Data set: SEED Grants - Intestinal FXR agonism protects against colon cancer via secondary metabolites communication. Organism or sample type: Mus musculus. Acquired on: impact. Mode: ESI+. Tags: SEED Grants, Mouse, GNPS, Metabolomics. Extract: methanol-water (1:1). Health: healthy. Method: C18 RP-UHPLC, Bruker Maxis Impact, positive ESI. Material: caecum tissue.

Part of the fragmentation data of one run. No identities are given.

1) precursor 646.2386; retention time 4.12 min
**> 20 %** 467.204 468.208
**5–20 %** 408.191 466.195 469.210 490.202 569.214 584.242
**≤ 5 %** 166.084 287.138 301.157 394.175 409.191 423.215 449.192 451.203 478.191 491.198 511.211 570.216 585.239

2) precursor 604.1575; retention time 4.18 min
**> 20 %** 348.083 361.076 374.063 433.099 442.104 505.116 505.618 514.121
**5–20 %** 182.049 231.141 259.088 291.137 313.187 347.077 375.065 434.092 464.215 496.605 499.251 515.119 587.274 602.292

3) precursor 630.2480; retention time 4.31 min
**> 20 %** 467.203 468.208
**5–20 %** 166.087 177.052 209.080 215.142 303.169 321.151 422.210 464.223 466.199 469.207 553.221 554.228 568.246
**≤ 5 %** 147.116 224.092 289.147 347.214 406.081 569.281 628.327

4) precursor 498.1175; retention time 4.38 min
**> 20 %** 347.079 348.085 349.091 498.118
**5–20 %** 110.069 320.071
**≤ 5 %** 116.073 119.085 145.103 156.076 159.079 173.130 185.136 211.149 215.149 246.147 253.168 273.164 275.078 305.208 321.076

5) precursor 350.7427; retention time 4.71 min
**> 20 %** 348.086 349.089
**5–20 %** 275.069 287.070 302.080 303.067 304.096 321.074 329.067 330.080
**≤ 5 %** 105.069 231.077 233.189 274.086 286.089 288.071 301.070 307.075 315.071 331.072 338.078 343.062

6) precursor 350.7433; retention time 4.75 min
**> 20 %** 233.188 348.087 349.091
**5–20 %** 115.045 120.084 123.067 129.073 149.094 163.025 172.028 180.086 193.118 230.086 233.080 234.188 258.070 277.056 280.077 292.110 303.077 320.070 329.072

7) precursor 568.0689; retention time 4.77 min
**> 20 %** 358.070 359.074 568.067
**5–20 %** 390.041
**≤ 5 %** 364.060

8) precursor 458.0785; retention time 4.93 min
**> 20 %** 364.057 390.042 391.045
**5–20 %** 161.132 287.068 332.070 365.060 392.040
**≤ 5 %** 107.085 133.099 159.116 171.114 173.131 175.149 187.147 189.124 347.081 348.071 352.069 366.061 427.074 447.242

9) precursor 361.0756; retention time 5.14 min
**> 20 %** 348.087 349.090
**5–20 %** 302.081 304.096
**≤ 5 %** 286.085 328.059 330.076 350.095 361.076

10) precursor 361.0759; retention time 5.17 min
**> 20 %** 348.086
**5–20 %** 302.079 304.097 328.059 330.074 349.090
**≤ 5 %** 305.097 312.064 350.092 361.078

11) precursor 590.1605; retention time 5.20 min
**> 20 %** 358.070 531.147 590.159
**5–20 %** 390.045 532.151 588.164
**≤ 5 %** 359.075 391.041 472.128 517.142 529.152 530.155 533.152 563.297 573.268 579.281 581.299 588.330 588.386

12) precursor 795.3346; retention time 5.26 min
**> 20 %** 409.163 410.165
**5–20 %** 102.056 110.072 115.085 120.080 129.100 136.075 159.096 226.119 321.156 329.214 357.698 408.275 411.163 534.308 535.238
**≤ 5 %** 129.064 170.058 240.130 242.116 368.192

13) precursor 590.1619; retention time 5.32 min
**> 20 %** 531.149 590.160
**5–20 %** 180.104 185.090 529.150 532.143 533.158 588.386
**≤ 5 %** 116.069 133.105 161.130 183.075 189.161 271.174 288.209 295.083 369.175 573.355 579.288 587.435 588.161 588.321

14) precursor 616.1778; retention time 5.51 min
**> 20 %** 557.162 616.176
**5–20 %** 558.168 614.180
**≤ 5 %** 162.055 498.149 499.150 555.167 556.169 559.165

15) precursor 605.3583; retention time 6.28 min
**> 20 %** 133.060 173.055 179.040 180.043 190.081 239.239 256.261 257.267 308.259
**5–20 %** 132.049 133.030 145.063 150.058 174.059 298.279 309.260 313.275 319.278 340.230 349.135 388.282 416.273

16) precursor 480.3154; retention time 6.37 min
**> 20 %** 480.315
**5–20 %** 131.089 133.033 145.101 149.096 149.133 187.145 189.132 201.161 203.179 227.175 242.246 325.272 465.366 477.330 478.353
**≤ 5 %** 162.095 175.111 179.038 184.074 335.658 386.675

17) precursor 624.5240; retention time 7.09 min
**> 20 %** 622.028
**5–20 %** 323.255 477.989 540.007
**≤ 5 %** 324.260 393.971 413.974 415.971 455.988 475.994 558.015

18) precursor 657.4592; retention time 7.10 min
**> 20 %** 299.117 337.184 339.180 355.192 356.195
**5–20 %** 181.055 183.047 190.999 203.022 215.059 217.034 217.071 227.061 271.080 289.086 335.160 338.189 341.178 346.267 354.193 357.205 373.202

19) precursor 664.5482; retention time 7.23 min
**> 20 %** 321.239 366.298 367.299
**5–20 %** 322.243 369.240
**≤ 5 %** 323.251 343.218 365.139 365.266 368.298

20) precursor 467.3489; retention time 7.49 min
**> 20 %** 311.294 368.350 467.352
**5–20 %** 102.092 123.080 135.081 147.120 161.133 175.145 177.163 312.297 328.319 369.355 465.331
**≤ 5 %** 85.064 145.100 151.073 189.092 329.326 370.355 409.340 411.244

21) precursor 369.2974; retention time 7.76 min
**> 20 %** 367.195 369.298
**5–20 %** 86.094 91.055 92.061 105.071 151.058 174.984 183.155 202.166 215.196 227.061 235.075 245.124 252.123 265.087 267.044 267.088 297.981 300.804 315.144 329.205

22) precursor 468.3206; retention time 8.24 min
**> 20 %** 319.261 468.321
**5–20 %** 172.048 320.262
**≤ 5 %** 151.075 152.076 166.094 173.056 187.037 188.041 190.060 191.071 201.165 213.087 224.876 249.180 317.245 333.238 385.813 451.346 453.296 466.353

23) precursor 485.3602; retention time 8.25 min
**> 20 %** 187.035 485.359
**5–20 %** 467.311
**≤ 5 %** 118.993 133.103 166.124 167.015 175.088 175.119 188.038 190.042 197.112 203.063 205.046 214.208 219.040 319.109 319.258 323.173 426.698 483.307 483.382

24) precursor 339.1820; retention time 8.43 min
**> 20 %** 174.988 280.300 298.312
**5–20 %** 130.999 140.985 142.998 150.996 161.015 169.034 185.008 189.006 190.999 197.048 199.027 215.040 266.285 284.295 299.314 320.175
**≤ 5 %** 236.101 241.035 281.298

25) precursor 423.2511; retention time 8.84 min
**> 20 %** 116.971 157.016 158.997 170.993 173.011 174.991 176.987 177.004 181.053 185.011 189.006 191.013 199.025 395.230
**5–20 %** 143.000 145.018 148.962 156.979 187.028 203.020 205.014 359.208

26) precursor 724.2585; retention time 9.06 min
**> 20 %** 101.072 683.232 684.235 685.230
**5–20 %** 667.202 686.228
**≤ 5 %** 101.099 549.217 621.167 622.186 627.162 669.201 677.219 678.230 679.212 687.243 701.236

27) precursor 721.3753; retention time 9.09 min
**> 20 %** 683.233 684.241
**5–20 %** 184.073 582.543 667.198 685.234 701.247
**≤ 5 %** 101.078 163.149 177.129 209.084 210.127 228.876 280.187 314.956 323.171 349.066 389.169 520.269 577.921 583.548 627.160

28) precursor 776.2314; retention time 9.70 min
**> 20 %** 223.065 299.063 355.070 356.069 359.029 371.103 429.089
**5–20 %** 149.044 167.053 225.045 281.055 285.009 297.080 300.061 341.019 357.071 360.029 361.022 372.102 373.092 430.091 445.117

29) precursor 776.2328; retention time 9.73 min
**> 20 %** 167.057 223.061 299.063 341.013 355.069 356.068 359.029
**5–20 %** 225.042 267.007 281.049 285.008 300.061 301.057 303.019 357.063 371.101 372.101 373.087 415.039 429.089 430.089 608.535

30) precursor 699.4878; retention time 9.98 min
**> 20 %** 427.255 669.473 670.482 699.488
**5–20 %** 251.235 286.209 287.194 308.264 312.230 355.072 395.263 395.285 428.254 457.266 554.455 637.492 671.481
**≤ 5 %** 120.007 163.007 163.069 299.060 458.264

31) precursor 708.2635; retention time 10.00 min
**> 20 %** 667.235 668.240 669.233
**5–20 %** 333.064 433.117 651.207 668.733 670.234 671.216 685.247
**≤ 5 %** 319.039 385.078 435.121 578.515 611.176 613.166 652.204 653.200 667.738 686.247 687.251 708.260

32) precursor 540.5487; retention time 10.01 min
**> 20 %** 540.550
**≤ 5 %** 83.087 97.103 119.011 151.040 225.244 236.232 250.999 263.262 264.271 265.267 268.252 270.271 282.283 284.294 297.026 300.288 411.320 454.254 481.273 524.510 538.525

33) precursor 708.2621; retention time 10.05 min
**> 20 %** 667.237 668.239 669.235
**5–20 %** 333.070 651.207 653.211 670.236 671.214 685.236 687.241
**≤ 5 %** 317.035 383.080 433.127 435.116 471.350 533.217 579.509 613.168 652.219 667.734 686.241 708.263

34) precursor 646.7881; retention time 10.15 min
**> 20 %** 175.132 313.198 389.248 409.266 409.767 438.288 447.294 467.808 505.337 525.347 563.378 564.380 621.420 622.421
**5–20 %** 117.089 233.177 351.226 371.237 390.262 458.296 466.291 496.826

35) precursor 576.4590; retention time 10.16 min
**> 20 %** 576.455
**5–20 %** 101.070 107.966 121.102 146.910 171.141 178.901 184.890 189.161 194.086 259.057 303.795 332.208 334.247 407.122

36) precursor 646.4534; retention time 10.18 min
**> 20 %** 175.134 313.202 331.211 389.252 409.272 438.284 447.295 448.299 467.809 505.331 563.386 578.509 590.512 592.526 621.418
**5–20 %** 233.168 380.246 429.284 466.300 506.343 574.921 643.429

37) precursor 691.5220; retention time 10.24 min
**> 20 %** 691.521
**5–20 %** 435.281 449.299 604.494 605.497
**≤ 5 %** 175.062 217.194 272.159 330.257 335.251 386.280 417.289 444.296 550.539 553.533 554.894 635.483 652.529 667.781 673.501 677.521 679.797

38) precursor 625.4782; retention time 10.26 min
**> 20 %** 540.006 622.029 623.030
**5–20 %** 477.991 541.013 558.017 625.477
**≤ 5 %** 248.921 289.941 393.970 413.975 415.973 455.977 475.991 477.003 559.028 623.461

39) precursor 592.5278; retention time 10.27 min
**> 20 %** 590.474 592.531
**5–20 %** 141.096 348.265 349.255 558.105
**≤ 5 %** 165.089 178.894 190.921 209.079 251.262 310.302 350.298 350.381 366.261 409.281 456.333 517.513 533.443 573.405 590.288 590.558

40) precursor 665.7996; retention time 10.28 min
**> 20 %** 117.091 313.202 371.243 380.250 389.252 409.269 409.767 438.287 447.292 448.298 496.324 503.316 505.334 506.349 525.358 563.380 564.381 612.408 621.422 622.420
**5–20 %** 255.154 487.320

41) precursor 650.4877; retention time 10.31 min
**> 20 %** 592.528 593.536
**5–20 %** 103.037 151.106 170.033 175.132 179.067 255.152 284.817 304.281 342.102 364.278 419.878 532.124 592.471 648.106 648.439 648.777

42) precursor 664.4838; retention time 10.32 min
**> 20 %** 117.089 136.062 175.131 233.176 313.199 331.207 389.253 390.257 409.267 438.288 447.291 496.328 503.321 505.334 506.335 525.355 563.375 564.378 621.422 622.421
**5–20 %** 429.279 467.805

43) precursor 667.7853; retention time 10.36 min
**> 20 %** 667.788
**5–20 %** 117.090 331.206 389.248 438.281 447.292 496.826 505.336 563.376 564.387 621.411
**≤ 5 %** 313.199 371.231 380.246 438.796 496.328 525.843 553.875 583.399 603.405 612.455 665.535

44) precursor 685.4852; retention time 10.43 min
**> 20 %** 115.077 117.090 233.172 331.208 351.224 380.249 389.251 438.291 447.293 448.301 467.303 467.808 496.325 505.331 506.329 525.351 554.367 563.379 621.416 622.426 679.458 680.471

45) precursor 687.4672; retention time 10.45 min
**> 20 %** 409.264 447.295 563.375 679.462 687.469
**5–20 %** 233.177 380.248 389.247 429.280 438.287 448.294 467.311 467.815 496.333 505.339 525.349 525.853 545.363 564.383 621.420 622.425 680.458

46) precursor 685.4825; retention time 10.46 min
**> 20 %** 117.090 175.133 313.198 371.243 380.246 389.250 409.266 438.284 447.293 448.292 467.308 496.326 496.827 505.336 506.339 525.353 563.374 564.388 621.419 622.433 679.466 680.469

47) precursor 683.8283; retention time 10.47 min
**> 20 %** 175.133 313.197 331.208 371.242 389.253 409.269 438.284 447.291 448.291 467.310 487.322 496.343 505.336 506.340 525.348 525.851 554.363 563.381 621.423 622.417 679.463 680.465

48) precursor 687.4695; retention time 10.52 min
**> 20 %** 389.255 447.290 505.333 563.372 621.412 679.465 687.471
**5–20 %** 117.092 233.172 313.198 409.266 409.776 437.285 438.286 448.291 496.332 496.834 506.343 525.354 525.853 554.375 622.411

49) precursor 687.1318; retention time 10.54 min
**> 20 %** 447.293 687.135
**5–20 %** 175.132 186.125 233.171 313.200 380.242 389.253 409.257 467.312 496.327 505.336 506.336 525.349 563.378 621.421 679.462
**≤ 5 %** 117.089 331.211 554.376 603.398 622.418

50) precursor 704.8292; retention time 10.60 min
**> 20 %** 117.090 157.124 175.134 233.170 331.210 371.236 380.249 389.253 409.263 409.769 438.286 447.291 467.315 467.811 496.330 505.336 506.333 563.378 621.415 622.426 679.456 680.461

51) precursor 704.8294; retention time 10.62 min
**> 20 %** 117.091 175.132 233.173 313.197 331.210 389.248 409.265 410.274 438.286 439.290 447.292 467.309 496.324 505.333 525.349 525.853 554.373 563.379 621.420 622.425 679.456 680.465

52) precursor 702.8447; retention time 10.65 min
**> 20 %** 115.073 117.090 175.135 233.176 313.199 331.209 380.245 389.251 409.268 438.287 447.292 448.296 467.309 467.810 496.326 505.334 525.351 563.378 564.380 621.420 679.460 680.462

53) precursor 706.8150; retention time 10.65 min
**> 20 %** 447.293 467.308 679.457 706.814
**5–20 %** 117.092 233.174 313.198 389.251 409.267 438.285 438.786 467.809 496.332 505.338 525.347 525.851 554.364 563.380 564.378 621.419 622.423 680.457

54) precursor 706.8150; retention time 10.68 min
**> 20 %** 447.293 505.333 563.383 679.462 706.814
**5–20 %** 175.133 186.124 313.203 331.212 380.249 389.252 409.267 409.770 438.291 448.298 467.306 496.330 525.356 525.847 583.892 621.416 680.466

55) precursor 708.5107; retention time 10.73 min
**> 20 %** 495.267 551.326 607.392 608.395 663.454 706.146 706.482 706.814
**5–20 %** 439.209 496.269 497.281 552.333 609.397 664.455 665.456
**≤ 5 %** 233.181 287.196 313.201 389.247 438.283 447.297 541.415

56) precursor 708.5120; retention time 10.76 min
**> 20 %** 439.205 495.266 496.268 551.325 552.330 607.391 608.390 663.451 706.148 706.478 706.812
**5–20 %** 553.331 609.402 664.453 665.460 706.538
**≤ 5 %** 175.138 351.726 411.270 554.334 706.254 708.514

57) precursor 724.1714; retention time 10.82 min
**> 20 %** 99.079 117.090 175.135 186.124 233.176 389.251 438.287 447.291 467.302 467.809 496.325 505.336 525.346 563.374 583.393 621.414 679.458
**5–20 %** 313.200 380.250 409.268 496.829 503.320

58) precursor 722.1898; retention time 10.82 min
**> 20 %** 117.092 175.133 233.175 291.216 313.202 380.242 389.251 409.264 438.285 438.789 447.293 467.313 496.326 505.328 525.350 554.368 554.869 563.379 564.382 621.417 622.416 679.459

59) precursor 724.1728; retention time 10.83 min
**> 20 %** 115.079 117.092 157.124 175.132 313.200 371.241 380.242 389.251 409.266 438.282 447.293 467.307 496.329 496.832 505.333 506.334 563.377 564.382 621.418 622.422 679.461 680.465

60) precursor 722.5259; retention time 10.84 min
**> 20 %** 117.090 157.122 175.132 233.176 380.244 389.252 409.263 438.287 438.794 447.291 448.295 467.308 496.333 496.832 505.336 525.349 554.368 563.379 583.386 621.422 622.420 679.461

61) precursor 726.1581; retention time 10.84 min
**> 20 %** 389.254 409.264 505.333 621.413 726.162
**5–20 %** 175.133 233.171 351.229 429.286 438.287 447.286 467.304 496.330 496.830 503.312 554.361 563.372 564.375 612.419 622.421 679.463 680.462

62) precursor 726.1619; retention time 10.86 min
**> 20 %** 409.265 438.288 447.292 505.332 621.416 679.463 726.162
**5–20 %** 117.094 291.215 380.242 389.250 438.788 467.313 467.807 496.328 525.349 525.852 554.370 563.378 564.379 622.432 680.464

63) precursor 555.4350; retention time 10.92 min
**> 20 %** 287.194
**5–20 %** 249.997 288.199 313.209 314.222 555.435
**≤ 5 %** 165.001 194.994 222.878 225.053 258.001 315.030 336.985 337.105 342.132 385.177 401.920 498.176 552.638
